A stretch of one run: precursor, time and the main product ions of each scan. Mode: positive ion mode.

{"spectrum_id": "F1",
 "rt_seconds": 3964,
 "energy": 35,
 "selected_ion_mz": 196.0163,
 "data": [[109.9601, 56], [111.0685, 27], [118.8650, 22], [122.1156, 40], [133.0722, 27], [135.0868, 35], [136.9005, 63], [138.0915, 845], [139.0513, 177], [151.0682, 83], [152.0443, 44], [152.8688, 27], [154.9439, 1000], [173.0041, 38], [177.1927, 185], [184.1439, 208], [186.9015, 36]]}

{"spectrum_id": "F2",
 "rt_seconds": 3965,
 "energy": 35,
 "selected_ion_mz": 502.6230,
 "data": [[170.1866, 56], [175.9655, 96], [223.1253, 68], [253.1373, 67], [268.2813, 32], [269.0308, 146], [283.1246, 190], [306.8282, 145], [343.0690, 140], [372.1677, 65], [374.3439, 49], [376.8515, 118], [391.0794, 206], [400.4688, 149], [402.2236, 138], [412.0142, 108], [421.2661, 133], [423.2123, 39], [428.2032, 170], [453.2242, 164], [456.2103, 700], [460.9740, 406], [467.0858, 381], [470.9670, 591], [474.5720, 142], [475.1961, 283], [476.2674, 86], [480.8790, 135], [484.0807, 645], [485.2451, 1000], [487.1122, 142], [488.8222, 293]]}

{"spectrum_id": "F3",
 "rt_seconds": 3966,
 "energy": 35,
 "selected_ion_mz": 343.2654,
 "data": [[307.2883, 33], [323.7894, 23], [325.2230, 1000]]}

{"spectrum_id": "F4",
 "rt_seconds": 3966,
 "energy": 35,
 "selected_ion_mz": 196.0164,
 "data": [[109.0370, 26], [110.0286, 27], [112.0676, 26], [119.0097, 42], [120.9952, 26], [124.8846, 28], [132.9850, 33], [135.0798, 82], [138.0996, 963], [139.1769, 122], [149.0970, 22], [150.9756, 30], [152.0060, 85], [154.9087, 1000], [159.1859, 25], [161.0527, 32], [167.0947, 21], [177.2034, 166], [178.1418, 167], [179.2217, 30], [184.1824, 122], [186.9032, 23]]}

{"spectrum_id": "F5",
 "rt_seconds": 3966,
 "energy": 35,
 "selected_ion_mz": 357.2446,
 "data": [[263.2068, 32], [268.2697, 84], [315.7644, 47], [321.2112, 107], [333.2433, 27], [339.3046, 1000], [348.1770, 21]]}

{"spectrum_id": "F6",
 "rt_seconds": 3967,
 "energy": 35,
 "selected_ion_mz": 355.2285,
 "data": [[239.1157, 25], [313.8369, 260], [319.3076, 27], [326.4016, 364], [336.3796, 91], [337.3770, 1000]]}

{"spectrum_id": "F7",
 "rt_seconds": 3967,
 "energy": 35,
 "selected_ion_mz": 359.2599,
 "data": [[269.2505, 42], [283.3551, 23], [294.6989, 24], [313.2017, 32], [314.1814, 22], [317.9741, 79], [323.2898, 123], [340.6518, 635], [341.3803, 1000], [342.3069, 56], [350.1921, 23]]}

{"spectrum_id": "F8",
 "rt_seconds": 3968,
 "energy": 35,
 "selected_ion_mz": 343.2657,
 "data": [[307.2195, 40], [325.3850, 1000]]}

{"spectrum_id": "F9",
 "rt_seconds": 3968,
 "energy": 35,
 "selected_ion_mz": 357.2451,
 "data": [[227.2176, 27], [245.2715, 34], [283.2031, 37], [297.2576, 28], [315.8156, 103], [321.1971, 102], [337.1455, 21], [339.3209, 1000], [340.2361, 31]]}

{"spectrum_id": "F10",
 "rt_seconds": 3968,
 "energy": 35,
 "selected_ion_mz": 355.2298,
 "data": [[243.1988, 29], [261.1753, 42], [267.0788, 63], [311.9916, 21], [313.8548, 309], [319.3523, 44], [337.2892, 1000], [338.3501, 22]]}

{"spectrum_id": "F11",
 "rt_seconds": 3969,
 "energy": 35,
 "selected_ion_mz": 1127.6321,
 "data": [[1083.5962, 744], [1092.2904, 417], [1109.2462, 1000], [1110.2297, 867]]}

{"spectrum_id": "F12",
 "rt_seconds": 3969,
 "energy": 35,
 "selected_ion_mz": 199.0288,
 "data": [[67.0386, 123], [68.9686, 328], [72.0529, 115], [79.0196, 153], [81.0842, 331], [81.9765, 37], [83.0188, 501], [83.9573, 58], [86.0198, 83], [91.0831, 72], [92.9920, 330], [95.1255, 202], [97.0603, 516], [98.0796, 39], [99.9686, 253], [107.0266, 377], [108.1136, 42], [109.0768, 76], [110.0586, 31], [111.0684, 299], [112.1321, 31], [114.0471, 176], [121.0613, 333], [122.1397, 43], [125.1258, 105], [128.1400, 266], [135.1554, 59], [142.1031, 44], [155.0130, 33], [156.1304, 94], [157.0652, 56], [158.0381, 1000], [163.1295, 89], [170.9856, 50], [180.1408, 102], [181.1269, 149]]}

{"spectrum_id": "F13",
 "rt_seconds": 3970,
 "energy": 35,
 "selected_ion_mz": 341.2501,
 "data": [[121.0004, 23], [135.0598, 41], [149.0913, 31], [160.9229, 22], [175.1364, 21], [231.2250, 20], [247.2150, 55], [305.3660, 34], [313.3086, 20], [323.3322, 1000]]}

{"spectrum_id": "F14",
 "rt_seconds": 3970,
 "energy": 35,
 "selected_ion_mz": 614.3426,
 "data": [[237.1525, 74], [250.1250, 279], [267.1674, 56], [278.3051, 136], [293.7009, 163], [309.1925, 95], [311.3102, 203], [335.2914, 130], [351.2864, 188], [357.3759, 88], [365.3768, 53], [381.2746, 58], [418.6998, 225], [462.5115, 90], [468.1984, 92], [482.7891, 113], [486.8519, 40], [509.0928, 127], [509.7335, 124], [515.9277, 78], [531.5720, 172], [533.1066, 118], [533.8621, 47], [534.5325, 43], [540.2748, 167], [553.5233, 133], [567.9603, 391], [570.3090, 94], [581.5066, 244], [590.4621, 316], [595.5084, 833], [596.3736, 1000], [597.3019, 154], [601.6406, 452], [604.7977, 410], [605.4899, 344]]}

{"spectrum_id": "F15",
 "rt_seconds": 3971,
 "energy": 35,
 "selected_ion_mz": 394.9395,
 "data": [[131.1472, 23], [239.2103, 42], [263.1790, 46], [280.0338, 29], [281.1089, 42], [317.3384, 30], [337.0842, 21], [348.8027, 38], [353.6624, 46], [359.2777, 36], [376.4408, 271], [377.3537, 1000]]}

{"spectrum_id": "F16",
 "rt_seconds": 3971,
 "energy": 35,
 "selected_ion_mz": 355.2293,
 "data": [[225.2359, 20], [243.2551, 30], [313.7948, 325], [319.2928, 57], [337.2894, 1000]]}

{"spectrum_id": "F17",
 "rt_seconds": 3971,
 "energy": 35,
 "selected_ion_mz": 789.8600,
 "data": [[287.1065, 82], [409.2033, 173], [491.4203, 51], [585.7975, 129], [593.2976, 42], [615.4675, 106], [643.0266, 267], [648.1031, 143], [669.5898, 34], [707.4159, 165], [753.2723, 171], [761.5593, 400], [764.7015, 92], [767.4968, 1000], [771.8141, 88], [772.6254, 80], [775.0411, 131], [781.7178, 299], [785.3373, 178], [786.8643, 246], [789.8492, 77]]}

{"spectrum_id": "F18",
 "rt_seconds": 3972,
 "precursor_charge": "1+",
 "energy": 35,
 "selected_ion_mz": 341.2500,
 "data": [[135.1267, 39], [247.1553, 32], [305.2510, 30], [322.1674, 28], [323.3268, 1000]]}

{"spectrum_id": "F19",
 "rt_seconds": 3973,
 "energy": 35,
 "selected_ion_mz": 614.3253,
 "data": [[193.0975, 88], [205.2036, 70], [211.1608, 179], [218.9732, 161], [227.1807, 125], [238.0509, 67], [246.7194, 64], [257.0219, 75], [326.7739, 113], [353.1511, 281], [364.6998, 205], [367.3519, 131], [397.3459, 79], [412.3820, 71], [425.3667, 67], [460.4690, 116], [464.3858, 79], [479.3676, 408], [533.5364, 431], [534.4490, 63], [541.1126, 135], [545.5663, 178], [557.3640, 64], [563.2336, 158], [567.4931, 216], [568.4793, 154], [569.6487, 175], [571.2014, 252], [573.4204, 454], [575.3378, 166], [576.3512, 272], [588.4361, 179], [594.0789, 173], [596.1259, 1000], [596.8965, 539], [605.4760, 231]]}

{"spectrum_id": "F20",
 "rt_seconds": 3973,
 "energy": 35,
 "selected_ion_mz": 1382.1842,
 "data": [[509.0380, 682], [1212.1788, 1000]]}

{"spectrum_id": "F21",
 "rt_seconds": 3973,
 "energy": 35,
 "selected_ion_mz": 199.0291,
 "data": [[66.9814, 133], [69.0169, 307], [71.0326, 83], [72.0828, 133], [79.0020, 150], [80.8989, 381], [83.0631, 522], [84.1134, 122], [85.0439, 53], [86.0550, 115], [93.0571, 245], [94.9783, 245], [95.9851, 87], [97.0148, 577], [98.0017, 60], [100.0425, 222], [107.0166, 354], [109.0836, 133], [111.0607, 291], [114.0778, 153], [121.0217, 358], [122.1323, 41], [123.0942, 46], [124.0029, 72], [125.0762, 109], [128.0869, 153], [135.1481, 93], [138.1173, 57], [139.1112, 62], [142.1160, 72], [153.1966, 38], [156.1947, 92], [157.8876, 1000], [163.1520, 128], [180.0812, 80], [181.1147, 185]]}

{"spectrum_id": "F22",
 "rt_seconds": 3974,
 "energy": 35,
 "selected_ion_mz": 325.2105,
 "data": [[123.0753, 24], [169.0690, 22], [212.0872, 45], [213.0347, 56], [237.2109, 21], [267.0997, 22], [268.2526, 817], [269.1770, 1000], [289.2878, 24], [307.2696, 259]]}

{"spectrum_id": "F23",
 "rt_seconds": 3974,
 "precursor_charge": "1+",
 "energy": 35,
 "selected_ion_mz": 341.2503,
 "data": [[109.1424, 29], [121.0554, 32], [135.0758, 49], [148.9923, 22], [161.0513, 23], [247.2797, 53], [305.3657, 38], [323.2303, 1000]]}

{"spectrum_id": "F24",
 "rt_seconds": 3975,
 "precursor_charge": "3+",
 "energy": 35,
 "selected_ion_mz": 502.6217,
 "data": [[142.1155, 162], [179.2383, 163], [213.0181, 142], [244.2718, 189], [246.1413, 180], [279.0542, 251], [284.5636, 233], [285.2072, 214], [312.8779, 156], [339.9968, 330], [344.5786, 283], [382.2442, 444], [390.0641, 287], [413.1504, 292], [430.9974, 701], [439.0843, 144], [443.5262, 273], [444.2653, 334], [449.2505, 232], [461.3946, 271], [462.0732, 168], [467.0991, 138], [470.8183, 629], [472.1955, 198], [481.6326, 777], [484.3133, 1000], [485.1372, 497], [485.8731, 407], [493.0218, 627], [493.9998, 569], [500.8939, 707], [519.9932, 166], [550.5530, 238], [586.8157, 194], [604.6920, 668], [627.8897, 296]]}

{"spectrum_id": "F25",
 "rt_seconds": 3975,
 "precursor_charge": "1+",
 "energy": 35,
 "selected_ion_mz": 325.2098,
 "data": [[212.1524, 38], [213.1579, 22], [247.2406, 44], [268.1679, 683], [269.2373, 1000], [307.2276, 148]]}

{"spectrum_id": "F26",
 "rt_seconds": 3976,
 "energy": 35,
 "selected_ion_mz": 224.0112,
 "data": [[152.1307, 25], [153.0982, 45], [165.1391, 36], [167.0260, 25], [179.9603, 31], [182.9050, 1000], [200.8359, 63], [203.1458, 28], [205.0521, 83], [206.0345, 44], [206.9898, 247], [208.0479, 160], [210.2146, 39]]}

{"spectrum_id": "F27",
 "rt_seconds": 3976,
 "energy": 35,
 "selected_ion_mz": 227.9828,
 "data": [[135.1528, 46], [154.0587, 32], [167.1083, 26], [182.2227, 26], [185.2183, 25], [186.8909, 1000], [193.0408, 49], [200.1860, 33], [206.2493, 30], [209.2425, 69], [210.1081, 49], [211.2038, 57], [215.7774, 21]]}

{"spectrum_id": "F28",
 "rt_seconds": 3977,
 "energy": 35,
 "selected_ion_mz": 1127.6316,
 "data": [[525.2004, 282], [1007.4399, 62], [1077.0667, 278], [1091.1868, 1000], [1110.1572, 243], [1118.0387, 333], [1118.9180, 129]]}

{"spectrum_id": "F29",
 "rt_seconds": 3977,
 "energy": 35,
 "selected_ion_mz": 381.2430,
 "data": [[221.0716, 31], [279.1581, 32], [307.3628, 22], [309.3666, 20], [320.1464, 20], [321.3767, 60], [334.3744, 36], [337.2049, 32], [340.0070, 191], [342.3329, 41], [353.3460, 40], [356.0049, 30], [360.0722, 36], [362.4033, 155], [363.4159, 1000], [372.7064, 31]]}

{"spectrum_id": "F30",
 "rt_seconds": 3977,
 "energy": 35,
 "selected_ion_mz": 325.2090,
 "data": [[247.3050, 44], [268.1405, 708], [269.2663, 1000], [307.1769, 169]]}

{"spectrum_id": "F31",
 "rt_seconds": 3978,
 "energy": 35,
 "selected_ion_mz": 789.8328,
 "data": [[521.0684, 66], [532.1416, 373], [565.9957, 123], [593.1359, 312], [683.1900, 299], [731.5557, 1000], [733.9758, 305], [736.8625, 496], [740.0517, 352], [745.3055, 198], [748.8176, 155], [751.5579, 258], [762.8828, 180], [771.1604, 667], [772.1429, 323], [774.6936, 238], [775.6846, 152], [781.2232, 305]]}

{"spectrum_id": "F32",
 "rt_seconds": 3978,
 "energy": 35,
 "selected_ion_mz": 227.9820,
 "data": [[109.0788, 23], [143.9604, 30], [169.1718, 28], [169.9516, 36], [184.0746, 39], [186.9582, 1000], [192.0838, 39], [207.0194, 74], [209.0451, 85], [209.9174, 92], [211.0958, 111], [215.9093, 30]]}

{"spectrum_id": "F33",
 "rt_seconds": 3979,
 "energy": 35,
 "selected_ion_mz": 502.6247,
 "data": [[168.9185, 73], [193.0324, 74], [228.1352, 107], [237.1696, 60], [325.2791, 61], [337.1557, 156], [368.2617, 106], [370.1479, 67], [372.8031, 161], [378.6672, 60], [398.4120, 71], [402.3543, 65], [407.0058, 146], [409.0257, 117], [413.1451, 180], [414.2019, 69], [417.2193, 105], [442.1393, 60], [444.7455, 202], [450.4456, 342], [456.0158, 88], [457.2832, 193], [459.4934, 57], [461.1065, 112], [464.5623, 62], [466.2499, 182], [467.4854, 205], [469.7569, 208], [472.2214, 84], [473.1880, 178], [479.0637, 122], [481.9843, 183], [483.2238, 64], [484.4760, 1000], [485.4012, 476], [494.3180, 113]]}

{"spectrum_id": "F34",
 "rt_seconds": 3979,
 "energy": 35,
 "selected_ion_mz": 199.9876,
 "data": [[84.0230, 35], [98.0533, 20], [108.0811, 25], [158.8689, 1000]]}

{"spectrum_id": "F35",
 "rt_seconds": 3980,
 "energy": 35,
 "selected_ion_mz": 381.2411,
 "data": [[195.1340, 23], [207.1741, 27], [237.0869, 30], [253.1561, 23], [277.2493, 35], [293.2333, 60], [321.1624, 45], [323.1731, 62], [335.2733, 88], [339.9666, 70], [349.3558, 21], [359.7499, 27], [363.2812, 1000], [364.2644, 24], [365.0994, 21], [367.3373, 29], [371.9684, 62]]}

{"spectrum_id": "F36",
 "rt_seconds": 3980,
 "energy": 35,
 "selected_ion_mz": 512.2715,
 "data": [[173.0654, 78], [236.0965, 34], [240.9986, 85], [272.1351, 124], [286.8532, 53], [295.9805, 94], [326.3088, 138], [366.1516, 166], [389.3222, 99], [390.1245, 98], [395.3305, 33], [410.3453, 55], [411.2581, 39], [413.2302, 82], [427.3527, 58], [431.3739, 36], [440.2938, 57], [449.2449, 75], [454.3270, 97], [458.2319, 62], [461.7324, 142], [465.3526, 63], [466.4424, 107], [467.6712, 237], [468.5452, 41], [470.8943, 489], [476.2030, 127], [477.2375, 374], [478.0710, 34], [482.2924, 168], [488.4038, 171], [494.4656, 1000], [495.2248, 174], [497.8597, 89], [499.1714, 224], [503.9172, 131]]}

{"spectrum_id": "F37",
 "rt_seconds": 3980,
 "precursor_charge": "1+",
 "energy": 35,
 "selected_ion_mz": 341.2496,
 "data": [[108.9752, 25], [121.0352, 27], [135.0582, 35], [136.1566, 32], [149.1328, 29], [188.9906, 23], [247.3065, 30], [247.9821, 32], [300.9079, 62], [306.1474, 22], [323.3307, 429], [324.3370, 1000], [325.1335, 39]]}

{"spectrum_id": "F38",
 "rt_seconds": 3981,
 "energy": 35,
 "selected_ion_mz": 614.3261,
 "data": [[176.8348, 146], [218.9778, 239], [269.2809, 130], [321.0912, 151], [341.3347, 223], [351.3795, 110], [359.2432, 138], [396.0374, 204], [402.0037, 199], [426.2699, 96], [443.1968, 244], [446.2739, 495], [478.5618, 232], [498.0762, 167], [509.4372, 160], [510.3748, 159], [516.2934, 155], [518.1838, 272], [533.5189, 105], [541.5997, 101], [542.4910, 243], [553.5530, 407], [558.3281, 185], [567.7315, 475], [569.4879, 143], [573.2382, 143], [575.2074, 160], [576.9182, 176], [578.3263, 100], [584.1606, 89], [591.1318, 162], [595.2262, 1000], [595.9772, 900], [596.7557, 873], [600.5684, 405], [604.5698, 239]]}

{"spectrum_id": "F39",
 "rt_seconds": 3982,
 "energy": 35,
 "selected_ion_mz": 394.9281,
 "data": [[254.9853, 28], [269.0614, 23], [295.2484, 21], [301.1783, 37], [307.3237, 27], [319.2929, 38], [336.8125, 57], [349.4095, 22], [376.4569, 325], [377.3792, 1000], [385.3225, 22]]}

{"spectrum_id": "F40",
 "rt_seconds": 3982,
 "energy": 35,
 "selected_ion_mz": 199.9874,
 "data": [[83.9899, 26], [98.1238, 30], [158.9244, 1000]]}

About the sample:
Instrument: LTQ-FT (Thermo Fisher Scientific)
Sample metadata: blank injection
Dataset: LC-MS analysis of parsley
